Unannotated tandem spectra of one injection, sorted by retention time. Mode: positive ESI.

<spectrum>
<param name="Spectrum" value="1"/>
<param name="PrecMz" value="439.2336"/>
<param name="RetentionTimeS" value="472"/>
<mass>98.989 113.002 121.096 127.020 134.088 155.013 172.945 205.027 231.100 239.236 313.270 314.284 319.194 320.196 321.201 331.205 337.202 338.204 339.214 340.313 355.211 356.222</mass>
<abundance>7 8 4 6 5 10 4 4 3 4 16 4 26 4 4 4 100 15 7 4 9 4</abundance>
</spectrum>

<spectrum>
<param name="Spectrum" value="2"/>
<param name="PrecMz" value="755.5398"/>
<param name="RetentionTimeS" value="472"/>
<mass>146.985 184.074 337.201 377.261 378.268 401.263 402.264 403.266 573.485 697.466</mass>
<abundance>8 56 4 42 6 100 33 6 4 4</abundance>
</spectrum>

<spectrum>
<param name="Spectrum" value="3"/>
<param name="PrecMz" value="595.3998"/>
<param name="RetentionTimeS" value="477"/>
<mass>137.059 153.056 193.039 199.153 239.088 256.149 283.114 293.128 317.177 318.184 335.188 336.185 337.183 353.201 380.161 456.957 495.236 506.371</mass>
<abundance>6 4 4 4 6 4 6 4 75 18 100 16 3 5 3 4 4 3</abundance>
</spectrum>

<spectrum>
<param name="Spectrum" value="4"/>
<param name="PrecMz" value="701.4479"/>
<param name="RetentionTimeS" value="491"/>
<mass>184.074 367.196 373.210 374.213</mass>
<abundance>49 3 100 19</abundance>
</spectrum>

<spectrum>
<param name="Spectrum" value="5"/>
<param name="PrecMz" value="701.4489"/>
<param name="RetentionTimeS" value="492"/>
<mass>184.074 185.077 367.194 373.210 374.212</mass>
<abundance>79 6 5 100 19</abundance>
</spectrum>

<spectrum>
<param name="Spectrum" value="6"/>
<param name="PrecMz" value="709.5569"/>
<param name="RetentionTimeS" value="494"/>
<mass>184.074 353.264 354.268 377.264 379.281 380.285</mass>
<abundance>8 100 22 7 82 20</abundance>
</spectrum>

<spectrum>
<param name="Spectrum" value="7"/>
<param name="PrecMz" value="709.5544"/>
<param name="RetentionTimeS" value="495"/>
<mass>184.074 353.264 354.268 379.280 380.283</mass>
<abundance>5 100 23 93 22</abundance>
</spectrum>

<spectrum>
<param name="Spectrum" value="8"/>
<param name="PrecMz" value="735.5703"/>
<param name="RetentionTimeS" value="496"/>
<mass>184.074 379.279 380.282 381.285</mass>
<abundance>43 100 22 3</abundance>
</spectrum>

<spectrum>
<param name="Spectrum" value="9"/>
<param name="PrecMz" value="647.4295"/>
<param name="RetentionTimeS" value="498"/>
<mass>169.035 184.070 186.117 190.120 257.147 268.973 278.214 291.229 293.091 295.117 327.216 339.178 343.123 343.192 344.198 345.201 349.206 361.200 362.204 374.293 459.199 516.447</mass>
<abundance>5 6 5 6 6 5 5 5 5 5 5 7 5 100 10 8 5 47 12 6 5 5</abundance>
</spectrum>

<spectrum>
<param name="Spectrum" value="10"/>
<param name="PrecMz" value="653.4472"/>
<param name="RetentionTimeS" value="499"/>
<mass>139.081 237.108 295.112 314.115 323.155 323.190 325.213 337.203 347.230 349.209 350.217 351.225 353.163 364.208 373.209</mass>
<abundance>3 5 8 3 3 4 12 4 4 100 11 4 4 4 8</abundance>
</spectrum>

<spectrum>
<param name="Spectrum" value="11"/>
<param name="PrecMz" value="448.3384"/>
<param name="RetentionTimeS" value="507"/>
<mass>90.981 113.002 118.067 119.052 122.112 123.046 136.079 137.079 137.101 138.069 139.073 142.064 147.047 162.056 165.059 169.021 182.085 183.087 237.201 257.109</mass>
<abundance>6 8 5 9 8 27 100 13 6 5 6 8 15 6 46 12 36 6 7 7</abundance>
</spectrum>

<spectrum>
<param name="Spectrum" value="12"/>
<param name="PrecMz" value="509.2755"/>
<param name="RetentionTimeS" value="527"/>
<mass>123.045 141.048 151.139 169.083 170.955 184.078 191.079 223.095 256.261 267.108 305.164 377.185 429.296 453.218 455.224 509.278</mass>
<abundance>5 4 4 3 3 3 3 4 4 5 3 4 3 15 5 100</abundance>
</spectrum>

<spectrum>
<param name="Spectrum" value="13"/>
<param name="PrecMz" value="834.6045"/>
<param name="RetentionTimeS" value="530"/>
<mass>104.112 146.984 184.075 258.110 480.341 481.342 649.521 650.520 773.501 832.580 834.614</mass>
<abundance>4 4 100 26 17 4 7 4 5 11 4</abundance>
</spectrum>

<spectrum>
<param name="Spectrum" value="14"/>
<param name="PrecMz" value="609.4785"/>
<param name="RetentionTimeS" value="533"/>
<mass>139.117 154.056 176.076 184.071 193.076 206.889 235.132 249.177 279.151 283.258 293.168 318.226 325.213 327.157 327.224 328.229 329.235 387.221 509.302</mass>
<abundance>4 4 4 12 7 4 8 5 4 7 4 4 8 4 100 26 6 4 7</abundance>
</spectrum>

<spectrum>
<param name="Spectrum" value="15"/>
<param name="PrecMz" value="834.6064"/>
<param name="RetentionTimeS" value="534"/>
<mass>86.102 104.112 146.987 184.074 185.080 208.000 258.110 259.113 480.342 481.345 509.283 649.515 650.517 832.579</mass>
<abundance>5 9 8 100 6 4 40 6 28 4 3 6 3 7</abundance>
</spectrum>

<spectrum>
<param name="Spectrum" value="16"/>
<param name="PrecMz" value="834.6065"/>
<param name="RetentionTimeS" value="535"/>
<mass>104.112 146.983 184.075 185.077 258.109 259.114 480.343 481.345 509.275 649.513 773.510 832.583 834.606</mass>
<abundance>8 6 100 7 44 6 27 7 3 5 5 6 8</abundance>
</spectrum>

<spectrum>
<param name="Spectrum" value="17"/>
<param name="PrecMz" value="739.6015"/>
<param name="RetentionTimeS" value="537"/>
<mass>87.083 146.979 162.054 184.074 185.078 186.078 193.088 201.131 231.138 237.118 257.158 306.284 381.213 381.295 382.299 383.307 418.230 460.282</mass>
<abundance>4 5 3 100 33 12 3 3 3 4 4 4 4 88 27 5 3 7</abundance>
</spectrum>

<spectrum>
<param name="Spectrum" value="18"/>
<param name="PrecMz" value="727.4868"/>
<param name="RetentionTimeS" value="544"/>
<mass>184.077 237.114 365.244 366.244 385.231 386.238 387.237 725.568</mass>
<abundance>14 3 8 5 100 16 4 3</abundance>
</spectrum>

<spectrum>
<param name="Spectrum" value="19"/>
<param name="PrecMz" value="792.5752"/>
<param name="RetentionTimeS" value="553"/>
<mass>124.998 133.088 146.985 184.074 185.077 198.051 216.063 265.252 341.309 605.550</mass>
<abundance>4 4 4 100 12 4 17 3 4 11</abundance>
</spectrum>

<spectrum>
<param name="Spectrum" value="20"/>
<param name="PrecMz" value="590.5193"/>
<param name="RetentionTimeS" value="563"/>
<mass>91.060 93.072 95.092 109.105 121.104 123.121 133.103 135.119 147.120 149.136 151.114 161.133 163.157 175.148 189.165 245.226 246.228 263.237 299.136 301.146 587.540 588.551</mass>
<abundance>13 14 22 26 28 33 27 16 19 21 18 21 13 24 21 100 13 28 18 18 31 24</abundance>
</spectrum>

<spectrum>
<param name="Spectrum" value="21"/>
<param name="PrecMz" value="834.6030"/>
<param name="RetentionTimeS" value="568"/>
<mass>104.109 184.075 185.079 258.109 259.116 480.346 481.346 649.507 832.590 834.608</mass>
<abundance>9 100 4 29 4 13 5 8 5 3</abundance>
</spectrum>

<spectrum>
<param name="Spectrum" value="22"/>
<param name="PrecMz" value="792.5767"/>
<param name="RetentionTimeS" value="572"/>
<mass>97.067 101.054 109.107 145.102 158.953 164.011 184.075 185.077 186.081 198.051 216.063 238.053 359.192 438.304 483.266 554.343 605.548 606.553 649.515 666.482 697.794 721.482</mass>
<abundance>5 5 4 5 5 4 100 18 5 5 11 4 4 5 4 4 14 5 6 4 4 4</abundance>
</spectrum>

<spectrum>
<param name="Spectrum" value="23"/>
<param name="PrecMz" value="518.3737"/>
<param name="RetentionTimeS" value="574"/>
<mass>123.047 135.005 139.122 165.098 249.067 253.140 305.127 306.137 361.192 362.195 377.855 411.195 417.252 418.261 421.194 515.378</mass>
<abundance>6 4 5 4 13 5 36 8 100 9 5 5 26 6 5 6</abundance>
</spectrum>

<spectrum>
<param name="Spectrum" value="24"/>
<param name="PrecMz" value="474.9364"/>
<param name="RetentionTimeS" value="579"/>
<mass>121.064 133.092 135.004 184.989 195.104 200.953 235.091 270.975 272.948 291.110 292.118 347.176 348.173 365.188 387.302 403.235 404.242 417.244 459.302 459.966 473.319</mass>
<abundance>4 4 24 5 4 6 4 17 5 9 4 100 18 5 4 46 15 8 22 4 9</abundance>
</spectrum>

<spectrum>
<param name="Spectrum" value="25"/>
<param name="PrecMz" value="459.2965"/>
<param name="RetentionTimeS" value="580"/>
<mass>86.013 135.004 172.093 235.052 236.058 261.088 262.867 291.111 292.092 294.127 347.176 348.176</mass>
<abundance>6 5 5 100 7 5 6 66 7 7 44 17</abundance>
</spectrum>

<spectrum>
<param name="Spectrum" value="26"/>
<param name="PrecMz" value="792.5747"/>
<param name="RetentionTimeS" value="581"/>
<mass>88.052 155.109 161.120 169.029 184.039 184.075 185.081 216.054 267.269 314.988 333.272 398.238 417.236 420.277 438.298 445.326 449.276 561.446 605.539 606.542 650.508 792.585</mass>
<abundance>6 6 10 7 6 100 9 8 8 6 7 6 6 6 6 6 12 6 7 13 7 6</abundance>
</spectrum>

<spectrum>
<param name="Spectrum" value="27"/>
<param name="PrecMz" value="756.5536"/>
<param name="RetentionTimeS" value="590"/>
<mass>146.983 184.073 185.079 756.553</mass>
<abundance>9 100 4 34</abundance>
</spectrum>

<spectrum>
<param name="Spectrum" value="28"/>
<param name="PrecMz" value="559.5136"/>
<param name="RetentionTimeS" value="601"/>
<mass>135.004 175.039 176.069 222.924 237.143 240.935 262.911 263.157 280.144 305.134 311.139 322.861 501.383 557.446 557.543 559.511</mass>
<abundance>11 6 3 4 3 4 3 4 4 3 3 4 3 6 3 100</abundance>
</spectrum>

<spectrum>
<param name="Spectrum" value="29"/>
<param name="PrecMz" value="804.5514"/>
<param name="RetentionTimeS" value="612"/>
<mass>103.080 133.088 135.005 146.983 184.074 226.953 260.951 270.976 362.926 406.949 430.904 464.917 559.506 621.489 625.515 738.551 745.478 747.494 748.492 749.512 802.542 804.549</mass>
<abundance>19 24 79 29 100 57 18 79 40 23 23 42 18 18 23 47 21 25 23 58 20 72</abundance>
</spectrum>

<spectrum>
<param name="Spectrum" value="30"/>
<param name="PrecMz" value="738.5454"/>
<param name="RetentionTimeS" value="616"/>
<mass>145.128 164.924 184.075 185.085 217.002 221.118 226.955 231.140 235.127 270.925 270.977 279.158 297.008 362.209 367.179 422.232 450.837 453.217 469.285 537.365 692.490 738.546</mass>
<abundance>4 6 37 4 4 4 11 4 5 4 16 4 4 4 5 4 4 4 4 4 4 100</abundance>
</spectrum>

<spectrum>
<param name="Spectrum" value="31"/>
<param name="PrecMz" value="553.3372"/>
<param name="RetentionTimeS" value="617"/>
<mass>135.004 142.944 148.978 194.093 209.115 219.094 249.114 252.024 259.125 267.118 298.348 338.032 432.276 441.220 483.325 497.278 497.525 498.280 499.281 515.404 550.625 551.630</mass>
<abundance>5 5 4 4 4 4 4 4 5 4 6 5 4 7 5 100 4 27 4 4 64 39</abundance>
</spectrum>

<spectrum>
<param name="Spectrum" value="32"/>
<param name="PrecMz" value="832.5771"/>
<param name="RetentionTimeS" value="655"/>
<mass>86.103 135.005 146.986 158.966 184.074 226.951 253.105 258.109 270.974 295.148 312.032 315.002 355.031 356.062 362.922 419.255 559.517 649.516 699.503 773.510 774.530 832.574</mass>
<abundance>12 78 30 22 42 100 12 13 81 24 12 47 12 15 14 12 29 26 12 26 12 55</abundance>
</spectrum>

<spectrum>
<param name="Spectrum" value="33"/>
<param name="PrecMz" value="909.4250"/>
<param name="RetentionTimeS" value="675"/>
<mass>135.013 158.968 175.036 180.043 204.035 226.953 227.962 270.969 282.973 294.948 298.977 614.893 616.267 638.472 906.759</mass>
<abundance>6 13 7 6 6 100 6 10 6 6 10 5 6 7 7</abundance>
</spectrum>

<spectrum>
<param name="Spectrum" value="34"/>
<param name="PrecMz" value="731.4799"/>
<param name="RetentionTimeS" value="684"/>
<mass>115.078 135.004 153.058 158.973 163.146 184.079 200.959 256.117 259.095 289.113 329.041 333.168 397.172 399.280 405.318 407.238 415.181 422.369 441.228 663.489 664.499 665.493</mass>
<abundance>7 9 7 13 6 6 6 6 6 8 6 7 6 6 7 6 7 6 6 100 45 6</abundance>
</spectrum>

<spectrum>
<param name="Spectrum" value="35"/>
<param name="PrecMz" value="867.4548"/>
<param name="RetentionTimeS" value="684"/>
<mass>90.980 109.113 158.966 159.976 192.043 197.076 198.091 226.952 230.996 261.138 270.974 325.167 337.211 409.166 453.229 548.231 553.895 663.498</mass>
<abundance>20 7 61 5 5 5 5 100 7 6 7 5 5 6 5 5 6 10</abundance>
</spectrum>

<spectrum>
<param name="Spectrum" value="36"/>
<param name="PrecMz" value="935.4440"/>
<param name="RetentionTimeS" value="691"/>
<mass>90.987 158.966 165.058 226.952 227.957 294.937 427.246 663.496 664.514</mass>
<abundance>3 18 3 100 10 6 3 16 5</abundance>
</spectrum>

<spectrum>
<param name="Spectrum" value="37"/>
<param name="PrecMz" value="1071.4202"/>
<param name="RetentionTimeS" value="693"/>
<mass>158.964 226.954 294.958 361.055 362.924 363.931 409.210 430.913 441.221 536.875 663.513 952.809</mass>
<abundance>7 100 6 5 47 10 8 23 8 5 8 6</abundance>
</spectrum>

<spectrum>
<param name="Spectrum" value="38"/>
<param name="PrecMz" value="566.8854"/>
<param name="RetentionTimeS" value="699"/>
<mass>135.005 158.968 191.066 195.101 223.104 226.953 227.953 237.101 249.124 282.280 283.284 292.934 298.028 321.175 324.979 337.193 355.165 362.933 393.202 497.236 497.272 565.268</mass>
<abundance>8 15 5 7 6 100 9 5 6 5 5 5 8 5 6 6 5 20 6 9 10 5</abundance>
</spectrum>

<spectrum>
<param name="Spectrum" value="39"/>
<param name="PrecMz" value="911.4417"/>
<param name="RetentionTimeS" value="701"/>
<mass>123.048 158.941 158.967 164.079 226.953 227.958 242.958 255.119 294.942 297.000 408.910 430.924 497.228 635.232 639.503 640.519 835.711 909.660</mass>
<abundance>5 5 10 6 100 8 4 5 16 6 7 7 6 4 7 5 5 5</abundance>
</spectrum>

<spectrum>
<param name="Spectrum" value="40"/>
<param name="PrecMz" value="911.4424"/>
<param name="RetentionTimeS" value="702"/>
<mass>87.052 123.059 139.081 158.963 181.090 183.142 226.954 251.128 261.139 270.979 289.136 294.941 296.999 322.168 333.172 338.938 362.938 499.985 639.493</mass>
<abundance>5 4 5 20 5 4 100 4 5 8 4 13 4 4 4 4 5 4 6</abundance>
</spectrum>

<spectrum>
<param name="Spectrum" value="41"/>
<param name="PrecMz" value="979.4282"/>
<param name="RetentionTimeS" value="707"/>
<mass>158.966 226.952 227.958 294.946 298.980 316.189 362.929 681.001</mass>
<abundance>12 100 4 3 7 3 11 3</abundance>
</spectrum>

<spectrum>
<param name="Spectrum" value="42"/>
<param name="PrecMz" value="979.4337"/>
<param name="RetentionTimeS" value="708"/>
<mass>158.967 172.989 226.919 226.954 227.956 228.963 282.979 362.934</mass>
<abundance>14 3 5 100 7 3 3 12</abundance>
</spectrum>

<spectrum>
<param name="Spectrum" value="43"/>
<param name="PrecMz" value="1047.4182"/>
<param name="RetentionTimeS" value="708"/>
<mass>129.096 226.952 294.937 321.174 362.927 379.014 430.912 461.245 619.373 908.771</mass>
<abundance>8 100 22 7 50 6 47 6 5 5</abundance>
</spectrum>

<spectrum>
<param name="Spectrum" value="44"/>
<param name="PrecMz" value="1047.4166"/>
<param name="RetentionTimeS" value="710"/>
<mass>90.984 158.967 190.031 226.952 227.957 294.937 335.186 362.927 367.147 373.090 430.913 773.111</mass>
<abundance>5 6 5 100 5 20 5 58 5 6 20 5</abundance>
</spectrum>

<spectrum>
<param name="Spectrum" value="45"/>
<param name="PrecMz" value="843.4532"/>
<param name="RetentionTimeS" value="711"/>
<mass>90.982 155.056 158.968 211.000 226.954 227.947 237.070 334.096 428.231 639.492 841.786</mass>
<abundance>18 4 71 3 100 4 3 4 4 7 3</abundance>
</spectrum>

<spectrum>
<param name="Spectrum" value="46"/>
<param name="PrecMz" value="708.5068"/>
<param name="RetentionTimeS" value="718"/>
<mass>152.122 195.101 226.948 293.138 309.164 439.204 495.266 496.270 551.230 551.330 552.332 553.342 607.392 608.398 609.394 639.500 640.513 641.528 663.461 664.462 665.450 665.490</mass>
<abundance>5 8 6 5 6 8 57 21 5 84 37 7 100 24 15 47 10 6 47 25 8 10</abundance>
</spectrum>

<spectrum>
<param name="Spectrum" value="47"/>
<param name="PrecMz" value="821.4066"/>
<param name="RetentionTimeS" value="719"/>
<mass>135.004 158.104 158.971 185.192 216.926 373.257 400.026 477.207 503.288 561.495 685.363 685.434 685.563 686.437 687.433</mass>
<abundance>5 5 9 6 9 5 5 5 6 6 6 100 5 57 17</abundance>
</spectrum>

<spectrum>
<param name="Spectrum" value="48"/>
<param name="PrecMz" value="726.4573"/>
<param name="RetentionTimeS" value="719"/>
<mass>685.437 686.441 687.446</mass>
<abundance>100 45 11</abundance>
</spectrum>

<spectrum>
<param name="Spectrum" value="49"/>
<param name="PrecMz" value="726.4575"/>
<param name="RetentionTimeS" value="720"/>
<mass>685.437 686.441 687.443</mass>
<abundance>100 44 11</abundance>
</spectrum>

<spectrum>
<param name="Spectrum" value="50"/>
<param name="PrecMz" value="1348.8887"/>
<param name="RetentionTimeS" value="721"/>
<mass>685.440 686.445 687.445 1348.908</mass>
<abundance>100 41 10 7</abundance>
</spectrum>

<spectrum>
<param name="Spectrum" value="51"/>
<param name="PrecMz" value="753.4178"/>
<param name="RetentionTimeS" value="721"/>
<mass>155.955 237.110 238.995 289.110 343.221 387.102 481.278 495.270 551.317 552.326 560.494 607.389 608.404 663.478 665.475 681.384 685.442 686.445 687.432 709.383 710.377 711.372</mass>
<abundance>8 6 6 6 8 6 8 6 13 12 8 12 16 9 6 6 100 41 9 15 11 7</abundance>
</spectrum>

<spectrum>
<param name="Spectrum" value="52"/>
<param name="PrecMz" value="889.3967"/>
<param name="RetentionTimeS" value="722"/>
<mass>90.984 158.971 159.149 191.075 194.096 226.953 227.952 228.108 228.156 229.147 230.254 294.953 356.076 465.248 491.352 685.482 729.606 886.757</mass>
<abundance>12 40 5 6 6 100 8 7 6 5 6 5 5 7 6 6 5 6</abundance>
</spectrum>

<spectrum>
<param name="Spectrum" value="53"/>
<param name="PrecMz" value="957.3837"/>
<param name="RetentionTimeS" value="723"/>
<mass>135.010 158.967 195.100 216.925 226.955 235.139 237.107 270.991 275.000 291.127 293.136 293.169 294.185 294.949 295.112 295.153 296.162 298.355 370.186 532.414 685.433 685.496</mass>
<abundance>5 11 5 6 100 5 11 7 5 6 34 15 6 11 5 96 12 6 6 5 7 6</abundance>
</spectrum>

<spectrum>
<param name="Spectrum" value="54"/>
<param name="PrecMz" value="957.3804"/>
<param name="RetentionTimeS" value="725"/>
<mass>195.098 226.953 227.951 237.115 270.982 291.117 291.154 293.136 293.179 294.175 294.938 295.153 296.155 297.135 297.160 305.114 349.247 373.147 537.014 599.528 685.437 686.459</mass>
<abundance>5 37 3 5 5 5 7 28 9 5 7 100 10 6 7 3 4 4 4 4 10 4</abundance>
</spectrum>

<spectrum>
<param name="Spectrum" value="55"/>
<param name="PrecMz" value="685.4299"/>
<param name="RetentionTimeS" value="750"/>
<mass>135.007 168.983 193.086 195.105 236.140 254.118 287.095 295.192 305.099 311.117 313.088 343.002 386.800 399.105 440.237 551.267 552.054 553.290 558.408 615.497 616.496 685.438</mass>
<abundance>6 2 3 4 2 3 3 3 3 4 3 3 4 2 3 3 2 3 3 12 5 100</abundance>
</spectrum>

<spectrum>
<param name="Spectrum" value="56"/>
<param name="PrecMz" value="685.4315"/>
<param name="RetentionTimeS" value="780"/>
<mass>120.989 135.005 143.047 162.050 162.997 176.068 179.073 191.104 193.082 195.104 197.113 211.091 235.062 259.114 270.971 280.994 300.959 325.155 385.217 393.211 483.279 685.439</mass>
<abundance>5 6 5 5 6 12 6 5 5 5 12 5 5 5 5 6 6 6 5 5 5 100</abundance>
</spectrum>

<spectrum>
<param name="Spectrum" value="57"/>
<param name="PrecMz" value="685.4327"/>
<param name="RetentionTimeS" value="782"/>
<mass>158.969 162.051 179.104 195.075 195.100 226.957 270.005 297.060 298.168 311.147 323.155 349.213 353.018 399.165 422.213 441.179 481.259 491.085 682.605 683.579 683.620 685.439</mass>
<abundance>6 5 5 6 5 22 5 6 5 6 6 7 5 6 5 5 7 5 5 7 5 100</abundance>
</spectrum>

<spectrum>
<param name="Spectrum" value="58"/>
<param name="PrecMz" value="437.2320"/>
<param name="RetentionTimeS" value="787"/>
<mass>119.016 163.073 169.027 179.074 183.027 208.071 227.121 307.104 379.232 437.235</mass>
<abundance>6 5 6 11 6 5 6 5 7 100</abundance>
</spectrum>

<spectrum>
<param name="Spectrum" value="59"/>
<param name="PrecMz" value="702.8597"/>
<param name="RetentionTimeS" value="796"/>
<mass>158.967 226.952 362.927</mass>
<abundance>11 100 16</abundance>
</spectrum>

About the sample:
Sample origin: Mus musculus
MS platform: maXis 4G
Sample: extract: methanol-water (7:3); treatment: PLT bile acid gavage; material: duodenum
Dataset: Bile acids gavage experiment
